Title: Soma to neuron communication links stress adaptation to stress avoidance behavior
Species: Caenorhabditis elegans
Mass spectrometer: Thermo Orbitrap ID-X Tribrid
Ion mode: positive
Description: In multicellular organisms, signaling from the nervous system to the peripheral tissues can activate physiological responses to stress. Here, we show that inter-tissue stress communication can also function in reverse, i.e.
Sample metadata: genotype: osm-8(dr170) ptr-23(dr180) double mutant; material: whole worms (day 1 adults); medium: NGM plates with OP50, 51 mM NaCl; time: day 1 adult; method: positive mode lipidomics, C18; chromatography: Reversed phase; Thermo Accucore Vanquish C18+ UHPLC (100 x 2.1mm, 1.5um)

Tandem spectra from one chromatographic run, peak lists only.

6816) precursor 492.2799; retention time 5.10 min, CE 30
ABUNDANT [above 50% of base peak]: [102.1275]
LESS ABUNDANT [15-50%]: [59.0605]
LOW ABUNDANCE [below 15%]: [118.9295,66.0451]

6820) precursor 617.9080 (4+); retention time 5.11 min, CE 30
ABUNDANT [above 50% of base peak]: [617.9097]
LESS ABUNDANT [15-50%]: [585.3765,507.0041,476.3193,334.7284,202.1075]
LOW ABUNDANCE [below 15%]: [1051.7076,996.0112,868.5433,860.0568,859.5597,762.4821,762.1508,717.9584,667.9141,601.4003,601.0618,567.8612,542.3671,489.9781,485.2858,426.7783,426.2694,406.6790,376.2693,375.7660,335.2299,325.7222,184.1700]

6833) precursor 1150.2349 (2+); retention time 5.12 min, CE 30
ABUNDANT [above 50% of base peak]: [1150.2362]
LESS ABUNDANT [15-50%]: [216.1225]
LOW ABUNDANCE [below 15%]: [2002.2800,2001.3151,1719.0653,1718.0872,1548.9419,1435.9164,1434.9114,1265.7720,1043.1736,1042.6829,958.5937,958.0942,942.6110,942.1203,901.0871,851.5602,850.5427,817.0066,801.0295,800.5314,782.4687,650.4385,581.3813,499.3018,485.2849,385.2684,367.2587,324.2180,302.1949,298.2017,285.1811,284.1857,202.1078,166.1588]

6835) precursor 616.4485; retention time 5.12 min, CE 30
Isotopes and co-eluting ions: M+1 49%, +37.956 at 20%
ABUNDANT [above 50% of base peak]: [88.1117]
LOW ABUNDANCE [below 15%]: [230.9826,175.2486,75.7219]

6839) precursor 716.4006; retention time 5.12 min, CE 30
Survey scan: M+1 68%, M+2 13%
ABUNDANT [above 50% of base peak]: [119.0852]
LESS ABUNDANT [15-50%]: [184.0733]
LOW ABUNDANCE [below 15%]: [660.4792,524.2602,303.1829,133.0648,129.0550,111.0440,107.0486]

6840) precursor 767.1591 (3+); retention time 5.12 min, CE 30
ABUNDANT [above 50% of base peak]: [767.1577,184.0731]
LESS ABUNDANT [15-50%]: [216.1231,202.1065]
LOW ABUNDANCE [below 15%]: [1266.7688,1265.7806,1151.7311,1058.6555,1058.1610,982.5959,868.5560,696.1241,695.7849,695.4534,666.7750,618.4070,617.9080,585.3710,567.3649,533.8368,533.3328,485.2870,476.8192,476.3173,432.7818,426.2772,385.2679,375.7723,367.2634,325.7229,298.2012,285.1833,284.6850,284.1846,217.1281,166.1591]

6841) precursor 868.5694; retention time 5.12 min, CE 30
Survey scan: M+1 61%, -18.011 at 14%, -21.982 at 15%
ABUNDANT [above 50% of base peak]: [184.0732]
LOW ABUNDANCE [below 15%]: [868.5583,685.4788,185.0770,125.0001]

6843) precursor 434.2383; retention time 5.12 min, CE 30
ABUNDANT [above 50% of base peak]: [97.0647,88.1120]
LESS ABUNDANT [15-50%]: [149.0237,114.0311,74.0960,58.9130]

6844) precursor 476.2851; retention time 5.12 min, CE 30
ABUNDANT [above 50% of base peak]: [467.5080,356.3878,250.8627,88.1120,59.0603,55.9026]
LESS ABUNDANT [15-50%]: [314.0012]

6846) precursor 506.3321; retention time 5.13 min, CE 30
ABUNDANT [above 50% of base peak]: [88.1119]
LESS ABUNDANT [15-50%]: [479.4826,55.3694]

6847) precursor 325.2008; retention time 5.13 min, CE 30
ABUNDANT [above 50% of base peak]: [239.2561,177.4433,148.3358]

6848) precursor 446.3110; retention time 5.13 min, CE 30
ABUNDANT [above 50% of base peak]: [88.1121]
LESS ABUNDANT [15-50%]: [423.6082,113.7178,108.4914,102.1276,97.0648,68.7005,51.3866]

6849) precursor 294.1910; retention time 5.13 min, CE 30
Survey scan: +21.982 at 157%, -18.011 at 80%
ABUNDANT [above 50% of base peak]: [281.2305,273.7776,271.9516,268.1148,199.9448,51.0319]

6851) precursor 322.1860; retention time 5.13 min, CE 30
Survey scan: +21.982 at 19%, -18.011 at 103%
ABUNDANT [above 50% of base peak]: [168.6827,120.3182,101.2898,101.2209,62.0291,57.6465,53.0077]

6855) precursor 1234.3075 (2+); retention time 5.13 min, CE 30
ABUNDANT [above 50% of base peak]: [1234.3135]
LESS ABUNDANT [15-50%]: [1235.8217,1084.2179,668.4484,467.3512,385.2699,367.2586,285.1808,202.1074,184.1690]
LOW ABUNDANCE [below 15%]: [2286.3516,2285.4548,2284.5188,2003.2766,2002.2643,2001.2749,1719.0934,1434.9415,1184.7719,1084.7076,1083.7142,1052.6681,1043.1736,951.6444,942.6125,942.1208,901.5909,801.0397,800.5388,768.4625,759.9990,759.5093,750.5229,485.2888,302.1974,284.1857]

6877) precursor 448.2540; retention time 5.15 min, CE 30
ABUNDANT [above 50% of base peak]: [88.1119]
LESS ABUNDANT [15-50%]: [329.8309,97.0645,59.0601]

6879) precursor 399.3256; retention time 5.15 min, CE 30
ABUNDANT [above 50% of base peak]: [399.3223]
LESS ABUNDANT [15-50%]: [242.1300,62.9412,60.8948,59.0601]

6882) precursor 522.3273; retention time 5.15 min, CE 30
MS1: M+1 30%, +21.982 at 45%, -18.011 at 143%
ABUNDANT [above 50% of base peak]: [513.0023,273.9747,119.4110,71.8289,69.1304]

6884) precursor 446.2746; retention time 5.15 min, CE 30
ABUNDANT [above 50% of base peak]: [88.1121]
LESS ABUNDANT [15-50%]: [427.9636,72.9661,65.0073]

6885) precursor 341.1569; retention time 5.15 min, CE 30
ABUNDANT [above 50% of base peak]: [341.1558,168.3828,146.6981,87.2552,77.2532,53.1899]

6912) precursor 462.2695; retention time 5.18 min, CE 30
ABUNDANT [above 50% of base peak]: [402.3357,381.2653,102.1280,99.0441,88.1122,62.0802]

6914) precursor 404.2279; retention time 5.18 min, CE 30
ABUNDANT [above 50% of base peak]: [88.1120]
LESS ABUNDANT [15-50%]: [200.6440,117.3572,105.4180,100.1119,96.1382,54.6901]

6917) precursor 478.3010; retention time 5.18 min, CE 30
ABUNDANT [above 50% of base peak]: [88.1118]
LOW ABUNDANCE [below 15%]: [305.0419,125.0960,97.0641,59.0604]

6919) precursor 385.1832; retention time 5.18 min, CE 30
ABUNDANT [above 50% of base peak]: [344.8111,205.0474,109.0645,108.0159,97.0646,88.1117]

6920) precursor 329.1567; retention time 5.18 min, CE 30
ABUNDANT [above 50% of base peak]: [329.1576,305.2721,143.5536,89.0806,71.4073,50.6845]

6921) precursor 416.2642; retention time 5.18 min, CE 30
ABUNDANT [above 50% of base peak]: [136.7066,88.1116,70.5426,53.8120,51.9365]

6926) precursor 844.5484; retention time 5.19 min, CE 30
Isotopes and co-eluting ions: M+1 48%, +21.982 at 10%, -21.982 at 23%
ABUNDANT [above 50% of base peak]: [184.0731]
LOW ABUNDANCE [below 15%]: [185.0767]

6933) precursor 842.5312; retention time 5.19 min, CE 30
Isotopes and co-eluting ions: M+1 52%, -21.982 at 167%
ABUNDANT [above 50% of base peak]: [184.0731]
LOW ABUNDANCE [below 15%]: [842.5356,659.4581,185.0767,124.9997]

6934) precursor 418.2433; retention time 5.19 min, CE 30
ABUNDANT [above 50% of base peak]: [251.7883,123.0804,88.1119,74.0964,59.9505]

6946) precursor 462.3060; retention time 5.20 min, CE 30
ABUNDANT [above 50% of base peak]: [169.0838,102.1277,88.1121]
LESS ABUNDANT [15-50%]: [101.0593,61.9246,59.0604]

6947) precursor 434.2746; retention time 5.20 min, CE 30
ABUNDANT [above 50% of base peak]: [149.0233,88.1119]
LESS ABUNDANT [15-50%]: [236.7664,59.0604]

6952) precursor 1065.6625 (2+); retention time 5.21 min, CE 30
ABUNDANT [above 50% of base peak]: [1065.6626,216.1229]
LESS ABUNDANT [15-50%]: [499.3026,298.2011,285.1823,202.1074,166.1592]
LOW ABUNDANCE [below 15%]: [1834.1127,1833.1256,1832.1293,1549.9512,1265.7771,982.5986,958.5874,958.0923,858.0497,857.5501,851.5416,816.5156,782.4827,768.4645,715.9693,699.4080,675.9436,675.4282,674.9272,581.3834,568.3642,500.3015,485.2855,391.7463,367.2592,299.2047,284.1848,217.1264,216.1492]

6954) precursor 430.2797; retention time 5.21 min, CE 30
ABUNDANT [above 50% of base peak]: [88.1120]
LESS ABUNDANT [15-50%]: [265.5019,109.3575,102.1276,74.0965,55.1074]

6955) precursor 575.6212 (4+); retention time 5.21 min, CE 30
ABUNDANT [above 50% of base peak]: [575.6204]
LESS ABUNDANT [15-50%]: [585.3737,544.6716,521.8421,485.2887,391.7456,334.7278,284.6844,284.1874,216.1230,202.1077]
LOW ABUNDANCE [below 15%]: [982.5964,775.4786,774.9652,768.4698,717.9679,706.4420,706.1053,705.7748,699.4123,568.3635,545.0135,533.3383,526.3250,522.3398,522.0917,507.6667,507.0039,439.6361,412.2704,335.2296,325.7208,291.1955,285.1839,198.5291,166.1596]

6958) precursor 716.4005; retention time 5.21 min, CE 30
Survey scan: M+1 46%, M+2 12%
ABUNDANT [above 50% of base peak]: [119.0853]
LOW ABUNDANCE [below 15%]: [303.1808,285.1697,271.1324,184.0737,133.0862,133.0649,129.0548,120.0889,111.0440,81.0329]

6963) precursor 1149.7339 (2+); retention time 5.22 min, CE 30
ABUNDANT [above 50% of base peak]: [1149.7362]
LESS ABUNDANT [15-50%]: [385.2691,298.2007,285.1816,216.1227,202.1070,166.1587]
LOW ABUNDANCE [below 15%]: [2116.3145,2002.2673,1833.0979,1719.1104,1718.1027,1051.6388,1043.1885,1042.6837,999.6371,958.5902,942.6275,942.1275,901.5884,901.0880,858.0418,850.5393,816.5164,768.4640,759.4941,668.4455,581.3806,568.3623,499.2998,485.2846,467.3553,367.2602,302.1967,284.1862,184.1698]

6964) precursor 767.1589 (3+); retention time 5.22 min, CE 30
ABUNDANT [above 50% of base peak]: [767.1592]
LESS ABUNDANT [15-50%]: [216.1228,202.1073,184.0733]
LOW ABUNDANCE [below 15%]: [1151.7286,1059.1370,1058.6482,1058.1588,1002.1456,1001.6376,1001.1392,982.5833,868.5522,696.1215,695.7841,695.4529,628.4216,618.4066,617.9068,568.3614,567.3603,533.8342,533.3324,517.3557,485.2840,476.8189,476.3170,432.7811,426.2697,375.7656,325.7229,298.1997,285.1824,284.1863,184.1693,166.1587]

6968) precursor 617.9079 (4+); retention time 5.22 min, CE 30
ABUNDANT [above 50% of base peak]: [617.9096]
LESS ABUNDANT [15-50%]: [868.5589,585.3737,506.6662,476.3152,334.7289,202.1077]
LOW ABUNDANCE [below 15%]: [869.5579,860.5663,860.0499,859.5520,768.4668,763.1565,762.8387,762.4824,762.1552,718.4536,717.9582,667.9103,592.8858,567.3617,542.3628,534.3617,534.0252,507.0011,485.2838,476.8200,426.2769,375.7649,335.2293,325.7220,285.1832,284.6831,284.1851,184.1708,184.0734]

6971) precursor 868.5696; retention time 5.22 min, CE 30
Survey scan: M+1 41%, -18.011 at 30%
ABUNDANT [above 50% of base peak]: [184.0732]
LOW ABUNDANCE [below 15%]: [868.5666,685.4860,124.9997]

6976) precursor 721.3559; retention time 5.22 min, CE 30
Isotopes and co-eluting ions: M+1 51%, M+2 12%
ABUNDANT [above 50% of base peak]: [721.3555]
LOW ABUNDANCE [below 15%]: [241.0380,184.0732]
